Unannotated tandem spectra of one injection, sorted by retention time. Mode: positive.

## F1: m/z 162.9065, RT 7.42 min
mz = [105.0335, 121.0946, 121.9575, 139.1052, 80.9478, 139.9674, 122.0712, 81.0448, 107.0493]
ab = [100, 58, 30, 22, 4, 4, 4, 3, 2]

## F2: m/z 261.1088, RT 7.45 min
mz = [261.1064, 113.0711, 196.9562, 192.9620, 162.9543]
ab = [100, 20, 14, 11, 11]

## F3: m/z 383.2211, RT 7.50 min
mz = [383.2224, 341.2062, 342.2094, 308.8990, 336.8941, 137.0682, 113.0710, 372.0901, 82.9026, 70.0196]
ab = [100, 35, 11, 3, 3, 2, 2, 2, 2, 1]

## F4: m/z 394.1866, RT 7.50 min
mz = [353.1619, 243.0886, 311.1144, 239.0939, 189.0054, 257.1046, 203.0210, 155.0430, 215.0585, 199.0261, 229.0732, 213.0413, 217.0370, 187.0275, 297.1000, 225.0403, 198.0065, 113.0714, 89.0595, 283.0807, 117.8869, 251.7827, 183.0284, 54.9090]
ab = [100, 16, 16, 15, 13, 13, 13, 6, 6, 6, 5, 5, 4, 4, 4, 4, 3, 3, 3, 3, 3, 3, 3, 3]

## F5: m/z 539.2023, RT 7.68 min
mz = [162.9069, 415.2139, 433.2250, 413.1986, 469.2453, 414.2004, 203.0217, 399.1808, 416.2160, 227.0823, 189.0054, 200.1127, 118.0131, 164.1845, 86.9420]
ab = [100, 18, 14, 13, 11, 5, 4, 4, 4, 3, 3, 3, 3, 2, 2]

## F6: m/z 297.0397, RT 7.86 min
mz = [215.0111, 113.0709, 228.0194, 171.0213, 233.0217, 187.0164, 274.0247, 201.0718, 189.0321, 256.0378, 230.0343, 205.0267, 212.0480, 229.0275, 251.0361, 233.8993, 99.0556, 256.2636, 183.9935, 85.0760, 137.0683, 202.0031, 256.0139, 228.0414, 246.0307, 170.0247, 232.0255, 211.9877]
ab = [100, 93, 57, 48, 46, 31, 25, 25, 24, 14, 9, 8, 7, 7, 6, 5, 5, 4, 4, 4, 4, 3, 3, 3, 2, 2, 2, 2]

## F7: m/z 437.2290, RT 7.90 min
mz = [271.0835, 215.0573, 373.1878, 289.0940, 189.0054, 299.1147, 203.0210, 284.0913, 355.1775, 297.0997, 257.0677, 396.2041, 312.1096, 185.0105, 243.0524, 285.0995, 173.0103, 170.9949, 187.0263, 283.0831, 298.1067, 213.0419, 372.1911, 191.0211, 275.0784, 256.0837, 391.1988, 174.9902]
ab = [100, 83, 64, 27, 26, 26, 18, 17, 15, 12, 11, 10, 10, 10, 9, 8, 8, 7, 7, 6, 6, 6, 5, 5, 5, 4, 4, 4]

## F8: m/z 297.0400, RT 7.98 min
mz = [215.0110, 113.0709, 171.0214, 233.0218, 228.0194, 187.0163, 189.0318, 274.0254, 256.0374, 201.0720, 230.0356, 205.0273, 212.0476, 229.0266, 186.0092, 233.8994, 251.0362, 202.0042, 256.2636, 228.0417, 170.0248, 256.0135, 204.0194, 229.9988, 246.0308]
ab = [100, 90, 52, 50, 49, 36, 24, 19, 16, 13, 10, 10, 9, 8, 6, 5, 5, 5, 4, 3, 2, 2, 2, 2, 2]

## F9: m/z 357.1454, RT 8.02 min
mz = [113.0710, 357.1468, 292.9154, 310.8996, 309.9007, 80.9479, 209.8749, 304.9517, 244.8923, 109.9995, 99.8579, 172.8780, 332.9459, 175.0956]
ab = [100, 61, 44, 33, 25, 24, 20, 19, 16, 14, 14, 14, 14, 13]

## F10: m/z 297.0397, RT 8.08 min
mz = [215.0110, 113.0708, 233.0216, 228.0195, 171.0213, 187.0162, 189.0318, 274.0243, 256.0374, 256.2632, 205.0270, 201.0715, 212.0476, 230.0351, 251.0336, 229.0272, 228.0421, 233.8997, 85.0760, 202.0039, 170.0252, 246.0308, 80.9476]
ab = [100, 83, 52, 44, 42, 31, 26, 21, 15, 12, 10, 9, 9, 6, 5, 4, 4, 3, 3, 3, 3, 3, 3]

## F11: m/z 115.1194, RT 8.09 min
mz = [58.0654, 87.0916, 56.0498]
ab = [100, 65, 13]

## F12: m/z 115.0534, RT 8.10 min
mz = [58.0654, 87.0916, 56.0498]
ab = [100, 67, 13]

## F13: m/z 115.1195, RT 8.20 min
mz = [58.0654, 87.0916, 56.0498]
ab = [100, 65, 14]

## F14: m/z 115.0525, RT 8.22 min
mz = [58.0654, 87.0916, 56.0498]
ab = [100, 62, 12]

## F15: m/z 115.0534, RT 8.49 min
mz = [58.0654, 87.0916, 56.0498]
ab = [100, 67, 14]

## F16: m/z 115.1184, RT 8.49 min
mz = [58.0654, 87.0916, 56.0498]
ab = [100, 64, 11]

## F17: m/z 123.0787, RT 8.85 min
mz = [82.0525, 123.0789, 81.0446]
ab = [100, 11, 4]

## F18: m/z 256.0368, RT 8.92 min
mz = [171.0213, 113.0708, 187.0164, 215.0110, 189.0318, 233.0221, 205.0271, 173.0825, 212.0472, 214.1081, 53.0161, 120.9864, 181.9903, 51.9526]
ab = [100, 92, 77, 67, 55, 25, 15, 10, 9, 9, 6, 6, 6, 5]

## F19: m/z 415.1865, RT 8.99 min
mz = [116.0529, 172.1154, 57.0702, 59.9905, 296.0485, 415.1891, 144.0180, 274.9059, 218.7809, 75.8924]
ab = [100, 89, 19, 15, 5, 5, 4, 4, 4, 4]

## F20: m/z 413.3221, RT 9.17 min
mz = [413.3233, 372.1663, 371.1622, 373.1598, 402.6867]
ab = [100, 18, 18, 2, 2]

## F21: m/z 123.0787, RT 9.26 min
mz = [82.0526, 81.0446, 95.0602, 54.0462, 114.0035]
ab = [100, 5, 3, 3, 2]

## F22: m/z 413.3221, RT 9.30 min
mz = [413.3235, 371.1620, 372.1656, 90.9766, 407.3545, 262.9712, 213.8841, 84.0969]
ab = [100, 23, 15, 3, 1, 1, 1, 1]

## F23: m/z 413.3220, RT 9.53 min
mz = [413.3239, 371.1640, 372.1653, 351.3645, 229.0555, 229.7409, 342.3788, 54.9749, 72.8921]
ab = [100, 19, 16, 2, 2, 2, 2, 1, 1]

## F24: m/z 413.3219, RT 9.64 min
mz = [413.3237, 371.1626, 372.1643, 214.0976, 90.9768, 347.0606, 385.0556, 76.0735]
ab = [100, 16, 11, 3, 2, 2, 2, 2]

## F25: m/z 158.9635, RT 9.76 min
mz = [90.9766, 132.0555, 117.0911]
ab = [100, 6, 3]

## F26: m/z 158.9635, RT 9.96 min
mz = [90.9766, 118.0400, 136.0507, 132.0555, 66.0339, 117.0919, 67.0291, 131.0601, 91.9949]
ab = [100, 14, 8, 4, 4, 3, 2, 2, 2]

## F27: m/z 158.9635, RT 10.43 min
mz = [90.9766, 132.0558, 118.0399, 116.0902, 117.0912]
ab = [100, 9, 3, 3, 2]

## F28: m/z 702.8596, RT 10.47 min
mz = [226.9512, 158.9640, 90.9767]
ab = [100, 34, 15]

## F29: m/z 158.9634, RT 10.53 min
mz = [90.9765, 117.0908]
ab = [100, 4]

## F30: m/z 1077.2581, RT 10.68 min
mz = [1077.2633, 91.0575, 355.0688, 167.0557, 360.0255, 285.0088, 358.0693, 359.0286, 299.0608, 370.0766, 356.0649, 357.0696, 553.2943, 549.4057, 525.0150, 445.0976, 379.1210]
ab = [100, 25, 22, 11, 10, 10, 9, 8, 8, 8, 7, 7, 7, 7, 6, 6, 6]

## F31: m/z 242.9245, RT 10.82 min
mz = [202.1086, 161.0822, 106.9504, 220.1192, 179.0930, 57.0703, 142.1595, 186.9461, 71.0856, 164.8630, 86.0086, 67.8933]
ab = [100, 46, 30, 24, 18, 3, 3, 3, 3, 2, 2, 2]

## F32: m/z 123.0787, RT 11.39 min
mz = [82.0525, 123.0790, 88.0897]
ab = [100, 4, 2]

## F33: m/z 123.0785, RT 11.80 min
mz = [82.0525, 123.0797, 83.0604]
ab = [100, 6, 2]

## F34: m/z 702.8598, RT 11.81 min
mz = [226.9512, 158.9640, 90.9765]
ab = [100, 35, 17]

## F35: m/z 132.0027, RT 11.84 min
mz = [90.9766, 88.0042, 74.0600, 97.0096]
ab = [100, 9, 8, 2]

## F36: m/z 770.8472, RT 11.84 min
mz = [226.9511, 158.9640, 90.9766, 195.0026, 362.9260]
ab = [100, 28, 13, 7, 2]

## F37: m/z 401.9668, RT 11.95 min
mz = [215.0111, 233.0217, 113.0709, 171.0214, 187.0164, 256.0372, 189.0320, 264.8731, 282.8828, 212.0483, 205.0272, 213.0161, 283.2621]
ab = [100, 50, 20, 20, 14, 14, 11, 8, 5, 4, 3, 3, 2]

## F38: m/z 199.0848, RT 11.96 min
mz = [115.9639, 133.9745, 117.9594, 156.9905, 135.9700, 74.9375, 116.9674, 158.9859]
ab = [100, 27, 25, 10, 8, 6, 5, 3]

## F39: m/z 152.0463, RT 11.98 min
mz = [88.0034, 111.0192, 115.9630, 100.0130, 78.9982, 91.0080, 138.9788, 69.9929, 133.9734, 112.0168, 89.0011, 117.9584, 116.9717]
ab = [100, 99, 51, 24, 20, 16, 13, 9, 7, 7, 7, 3, 3]

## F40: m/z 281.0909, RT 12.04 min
mz = [217.0491, 199.0385, 84.9595, 240.0648, 235.0595, 189.0542, 102.9700]
ab = [100, 44, 19, 11, 10, 3, 3]

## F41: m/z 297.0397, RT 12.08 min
mz = [201.0717, 113.0708, 228.0193, 215.0110, 232.9274, 274.0247, 171.0211, 233.0214, 170.0245, 187.0162, 250.9381, 214.0148, 189.0318, 232.0256, 224.0876, 230.0350, 219.0822, 229.0272, 173.0770, 183.0612, 251.0354, 204.9328, 214.9166, 256.0379, 205.0266, 99.0552, 186.0061, 191.0877]
ab = [100, 88, 64, 46, 29, 29, 27, 19, 19, 18, 16, 16, 15, 12, 12, 9, 9, 8, 8, 8, 6, 6, 6, 6, 5, 5, 5, 5]

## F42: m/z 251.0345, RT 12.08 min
mz = [113.0709, 227.9432, 204.9282, 173.0007, 137.0686, 187.0385, 222.9386, 84.9597, 210.0328, 154.0669, 191.0109, 99.0553, 228.0195, 200.9956, 229.0270, 56.9651, 186.0081, 170.9833, 169.0271, 178.9908, 245.9552, 204.8805, 163.0728, 51.9404, 125.9861, 109.9664, 188.9969, 227.0310]
ab = [100, 17, 15, 15, 12, 11, 10, 10, 6, 6, 5, 5, 4, 4, 4, 4, 3, 3, 3, 3, 3, 3, 3, 3, 3, 3, 2, 2]

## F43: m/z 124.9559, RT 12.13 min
mz = [81.0143, 90.0195, 60.9579, 72.0089, 83.0602, 99.0248, 102.0217, 104.0303]
ab = [100, 81, 39, 15, 8, 5, 3, 2]

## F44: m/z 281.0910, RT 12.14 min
mz = [217.0492, 199.0386, 84.9595, 240.0649, 235.0596, 189.0543, 102.9700]
ab = [100, 46, 18, 12, 9, 3, 3]

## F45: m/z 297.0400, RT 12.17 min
mz = [113.0709, 215.0110, 228.0194, 201.0718, 233.0215, 171.0213, 274.0247, 187.0162, 189.0319, 214.9760, 232.9858, 256.0369, 205.0271, 230.0348, 232.9269, 229.0271, 224.0880, 212.0473, 251.0353, 170.0247, 219.0825, 186.0079, 99.0552, 202.0040, 229.9992, 250.9376, 232.0261, 173.0770]
ab = [100, 80, 63, 59, 45, 40, 30, 28, 23, 12, 11, 10, 9, 9, 8, 7, 7, 7, 7, 7, 7, 6, 5, 5, 5, 4, 4, 4]

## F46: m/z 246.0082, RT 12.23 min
mz = [222.9928, 223.0664, 204.9825, 180.9554, 176.9715, 180.9841, 246.0085, 205.0558, 195.0722, 116.9515, 113.0709, 84.9596, 204.0197, 194.9824, 186.0081, 128.9504, 222.0298, 162.9740, 51.9403, 134.9622, 223.0884, 97.9910]
ab = [100, 46, 39, 19, 19, 16, 14, 13, 10, 7, 7, 6, 6, 6, 4, 3, 3, 3, 3, 3, 2, 2]

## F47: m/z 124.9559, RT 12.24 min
mz = [81.0143, 90.0196, 60.9579, 83.0604, 72.0090, 102.0219, 83.9297, 99.0246, 84.0444, 119.9509, 97.0285, 97.0762, 83.0487, 97.0649, 79.0542, 70.0653]
ab = [100, 89, 40, 19, 13, 10, 8, 7, 4, 3, 3, 3, 3, 2, 2, 2]

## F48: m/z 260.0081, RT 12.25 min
mz = [113.0709, 114.0789, 173.0238, 188.0242, 191.0114, 155.9747, 155.0125, 170.9852, 172.9531, 177.0070, 173.0003, 190.0033, 202.0038, 149.0122, 195.9592, 191.0332, 194.9236, 196.0394, 187.0165, 215.0109, 116.0713, 80.1104, 236.9163]
ab = [100, 21, 21, 17, 10, 8, 7, 7, 4, 4, 4, 3, 3, 3, 3, 3, 2, 2, 2, 2, 2, 2, 2]

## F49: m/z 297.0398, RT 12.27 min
mz = [215.0110, 113.0709, 233.0215, 171.0213, 228.0194, 201.0718, 187.0162, 189.0320, 274.0247, 214.9754, 232.9855, 256.0372, 205.0268, 212.0478, 230.0347, 229.0277, 186.0080, 251.0358, 219.0817, 231.8991, 224.0881, 170.0245, 85.0759, 202.0035, 99.0554, 173.0775, 214.0142, 183.0616]
ab = [100, 92, 57, 52, 48, 44, 38, 32, 21, 20, 14, 13, 11, 8, 8, 6, 6, 6, 5, 4, 4, 4, 3, 3, 3, 3, 3, 3]

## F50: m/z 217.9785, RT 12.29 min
mz = [153.9368, 135.9264, 195.0719, 149.0121, 176.9718, 177.0069, 152.9643, 176.9532, 195.0182, 134.9538, 128.9506, 131.0016, 194.9826, 177.0616, 171.9471, 167.0227, 151.9383, 146.9611, 113.0711, 152.9382, 125.9535, 81.0004, 172.0280, 133.9289, 138.1275, 175.9807, 88.9685]
ab = [100, 59, 46, 36, 33, 22, 20, 17, 15, 11, 11, 10, 10, 8, 8, 7, 7, 6, 5, 5, 4, 4, 4, 3, 3, 2, 2]

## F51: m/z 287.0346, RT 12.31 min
mz = [222.9929, 204.9823, 246.0089, 221.9961, 235.8948, 149.0120, 217.0497, 113.0712]
ab = [100, 44, 11, 5, 5, 3, 3, 3]

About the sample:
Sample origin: Nasua nasua
Acquired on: Q Exactive
Method: LC-MS/MS, Q Exactive, DDA
Extract: 50% methanol
Material: feces
Data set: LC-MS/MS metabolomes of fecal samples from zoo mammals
